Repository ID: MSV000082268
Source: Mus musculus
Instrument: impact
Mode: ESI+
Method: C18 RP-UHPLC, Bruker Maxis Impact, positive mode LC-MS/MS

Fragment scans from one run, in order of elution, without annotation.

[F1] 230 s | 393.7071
strong: m/z 120.0783
medium: m/z 129.0987; 221.1234
weak: m/z 294.1733; 121.0810; 171.1107; 84.0792; 181.0904; 276.1699; 103.0500

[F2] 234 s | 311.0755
strong: m/z 156.0731
medium: m/z 156.0081; 108.0417; 311.0756
weak: m/z 154.0584; 245.0987; 155.0657; 92.0471; 218.0191; 173.0542

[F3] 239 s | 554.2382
strong: m/z 554.2380
medium: m/z 536.2269
weak: m/z 133.0821; 518.2184; 537.2312; 89.0576; 538.2324; 177.1058; 500.2106; 102.0643

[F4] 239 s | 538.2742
strong: m/z 147.9998
medium: m/z 502.2511; 133.0836
weak: m/z 538.2724; 503.2560; 520.2538; 89.0570; 395.2473; 521.2674; 124.0792

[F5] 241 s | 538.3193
strong: m/z 148.0002
medium: m/z 502.2517; 484.2419
weak: m/z 520.2579; 503.2561; 518.2157; 536.2262; 485.2455; 395.2509; 521.2632

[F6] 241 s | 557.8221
strong: m/z 555.2414
medium: m/z 554.2374; 556.2381; 537.2277; 524.2415
weak: m/z 536.2207; 554.7419; 133.0820; 519.2176; 89.0571

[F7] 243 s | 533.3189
strong: m/z 126.0181; 480.2704; 337.2466; 148.0009; 462.2609
medium: m/z 355.2571; 481.2709; 159.1139; 518.2173; 319.2361

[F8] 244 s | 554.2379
strong: m/z 554.2369
medium: m/z 536.2266
weak: m/z 537.2274; 518.2181; 538.2355; 519.2284; 500.2139; 211.1430; 501.2097; 545.2239

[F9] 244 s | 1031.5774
strong: m/z 480.2695
medium: m/z 462.2614; 481.2752; 126.0180
weak: m/z 498.2810; 463.2637; 355.2566; 337.2441; 482.2732; 560.2462

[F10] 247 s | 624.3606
strong: m/z 622.0189
weak: m/z 539.9967; 558.0067

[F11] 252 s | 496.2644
strong: m/z 126.0185
medium: m/z 464.2763; 208.0583; 339.2627; 335.2300; 353.2409; 147.1116; 159.1129; 161.1274; 201.1610

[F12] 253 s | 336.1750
strong: m/z 165.0871
weak: m/z 137.0941; 166.0895; 184.0930

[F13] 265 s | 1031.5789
strong: m/z 462.2609
medium: m/z 480.2709; 498.2814; 463.2637
weak: m/z 481.2744; 516.2914; 337.2468; 499.2835; 464.2602; 1031.5784

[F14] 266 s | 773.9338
strong: m/z 462.2596
medium: m/z 463.2624; 480.2707; 337.2473
weak: m/z 498.2793; 554.2380; 464.2625; 338.2501; 481.2727; 227.1395

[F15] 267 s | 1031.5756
strong: m/z 462.2616
medium: m/z 480.2718; 463.2629; 498.2796
weak: m/z 337.2448; 464.2608; 481.2715; 499.2845; 516.2933; 1031.5758

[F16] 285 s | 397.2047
strong: m/z 272.1240
weak: m/z 273.1268; 376.2448; 377.2490; 212.1015; 126.0877; 344.2195

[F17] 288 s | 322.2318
strong: m/z 322.2318; 290.2065
weak: m/z 291.2079; 179.1263; 262.2121; 136.0728; 192.1356; 122.0577; 123.0655

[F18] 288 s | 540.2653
strong: m/z 233.1857
medium: m/z 234.1884; 179.0434
weak: m/z 308.0877; 538.2446; 162.0181; 147.9997; 504.2671; 233.0525

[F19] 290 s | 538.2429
strong: m/z 538.2426
medium: m/z 520.2318
weak: m/z 502.2218; 521.2325

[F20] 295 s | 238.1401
strong: m/z 178.1189
medium: m/z 136.1076; 148.0730
weak: m/z 109.0613; 179.1216; 150.1243; 162.0855; 119.0834; 135.1043

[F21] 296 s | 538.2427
strong: m/z 538.2424
medium: m/z 520.2311
weak: m/z 502.2251

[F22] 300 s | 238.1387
strong: m/z 178.1189
medium: m/z 136.1086; 148.0695
weak: m/z 238.1392; 109.0612; 119.0830; 150.1262; 137.0944

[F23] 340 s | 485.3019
strong: m/z 485.3014
weak: m/z 483.2831

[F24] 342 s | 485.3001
strong: m/z 485.3017
medium: m/z 483.2837
weak: m/z 185.1419

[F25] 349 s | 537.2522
strong: m/z 123.0521; 119.0823
medium: m/z 135.0768
weak: m/z 120.0864; 124.0556; 136.0810; 107.0823; 281.1317; 415.2081

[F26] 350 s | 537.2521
strong: m/z 123.0517; 119.0829
medium: m/z 135.0764
weak: m/z 120.0846; 124.0571; 136.0809; 107.0826; 111.0406; 147.0604; 129.0492

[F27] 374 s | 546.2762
strong: m/z 184.0696
medium: m/z 361.2675; 173.0161; 88.0363; 98.9804
weak: m/z 203.1755; 185.0723; 374.2615; 145.0976; 119.0812

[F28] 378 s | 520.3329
strong: m/z 184.0694
medium: m/z 520.3311
weak: m/z 104.1053; 185.0734; 124.9977; 481.2296; 502.3243; 485.3081

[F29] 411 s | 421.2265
strong: m/z 421.2260; 321.1387; 146.9784
medium: m/z 419.1753; 221.0507
weak: m/z 322.1401; 203.0384; 141.0861; 285.1048; 222.0536

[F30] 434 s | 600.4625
strong: m/z 133.0827
medium: m/z 415.2494; 177.1088; 89.0572
weak: m/z 134.0876; 600.4607; 221.1345; 327.1974; 371.2217; 416.2489

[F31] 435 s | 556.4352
strong: m/z 133.0816; 371.2231
medium: m/z 177.1089; 89.0567
weak: m/z 372.2252; 327.1989; 221.1319; 283.1710; 134.0862

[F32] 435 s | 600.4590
strong: m/z 133.0829
medium: m/z 89.0582; 415.2468; 177.1078
weak: m/z 416.2464; 134.0873; 221.1345; 178.1081; 299.2523; 321.2349

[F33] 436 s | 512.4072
strong: m/z 133.0829; 327.1954; 89.0569
medium: m/z 177.1087; 221.1351; 283.1692
weak: m/z 373.2176; 328.2003; 239.1429

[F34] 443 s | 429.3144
strong: m/z 429.3123; 165.0874
medium: m/z 355.2037
weak: m/z 371.1793; 339.2113; 337.1982; 357.2294; 166.0885; 373.2241

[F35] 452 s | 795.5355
strong: m/z 795.5361
weak: m/z 133.0843; 177.1083; 792.5789

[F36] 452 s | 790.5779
strong: m/z 133.0830
medium: m/z 591.3478; 177.1079; 790.5788; 89.0575; 592.3509; 221.1370
weak: m/z 134.0871; 353.2112; 178.1114

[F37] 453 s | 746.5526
strong: m/z 133.0825; 177.1083
medium: m/z 547.3257; 89.0573; 746.5524
weak: m/z 548.3300; 221.1343; 134.0886; 175.0944; 265.1635

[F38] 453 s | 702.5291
strong: m/z 133.0833
medium: m/z 503.2985; 177.1093; 702.5280; 89.0576
weak: m/z 504.3047; 425.2841; 221.1317; 134.0860; 459.2750

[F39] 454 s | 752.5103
strong: m/z 752.5132
weak: m/z 425.2822

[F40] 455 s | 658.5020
strong: m/z 133.0831; 459.2733
medium: m/z 177.1093; 89.0574
weak: m/z 460.2781; 658.4983; 221.1356; 415.2481; 134.0851; 371.2238

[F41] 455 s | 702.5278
strong: m/z 133.0823; 425.2825; 177.1094
medium: m/z 89.0576; 503.2979; 702.5265
weak: m/z 504.3040; 221.1358; 459.2718; 426.2814

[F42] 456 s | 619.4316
strong: m/z 619.4316
medium: m/z 539.9988
weak: m/z 558.0105; 477.9831; 475.9843; 393.9647; 455.9816; 413.9726; 415.9648; 541.0045

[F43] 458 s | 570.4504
strong: m/z 133.0830; 371.2223; 89.0576
medium: m/z 177.1094
weak: m/z 372.2248; 283.1690; 178.1134; 239.1411; 327.1934; 221.1352

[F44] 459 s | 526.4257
strong: m/z 133.0827; 89.0573; 327.1973
medium: m/z 177.1085; 328.2008
weak: m/z 283.1722; 221.1342; 239.1435; 134.0840

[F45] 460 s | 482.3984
strong: m/z 133.0828; 89.0574; 283.1702
medium: m/z 177.1091; 195.1191; 284.1768
weak: m/z 134.0897; 239.1406; 425.2825; 178.1142

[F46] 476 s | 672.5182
strong: m/z 133.0822
medium: m/z 177.1088; 459.2742; 89.0568
weak: m/z 460.2774; 221.1375; 672.5128; 415.2467; 134.0877; 309.1848

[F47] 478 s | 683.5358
strong: m/z 353.2618
medium: m/z 354.2646; 350.2535
weak: m/z 350.7552

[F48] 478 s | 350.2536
strong: m/z 331.2110; 313.1994
medium: m/z 149.0097; 130.9997; 223.0479; 332.2133; 112.0255; 295.1865; 167.0176
weak: m/z 313.2700

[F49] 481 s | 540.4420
strong: m/z 133.0821; 89.0577; 327.1967
medium: m/z 497.2744; 177.1096; 498.2798
weak: m/z 221.1381; 195.1203; 283.1711

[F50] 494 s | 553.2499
strong: m/z 553.2499
medium: m/z 550.6247
weak: m/z 551.6270; 419.1795

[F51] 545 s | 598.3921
strong: m/z 598.3926
weak: m/z 184.8864

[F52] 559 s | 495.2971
strong: m/z 495.2965
weak: m/z 336.7923

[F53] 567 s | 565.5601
strong: m/z 282.2766; 310.3072
medium: m/z 299.3028; 327.3321; 311.3111; 283.2804
weak: m/z 281.2945; 309.3239; 565.5633; 300.3032
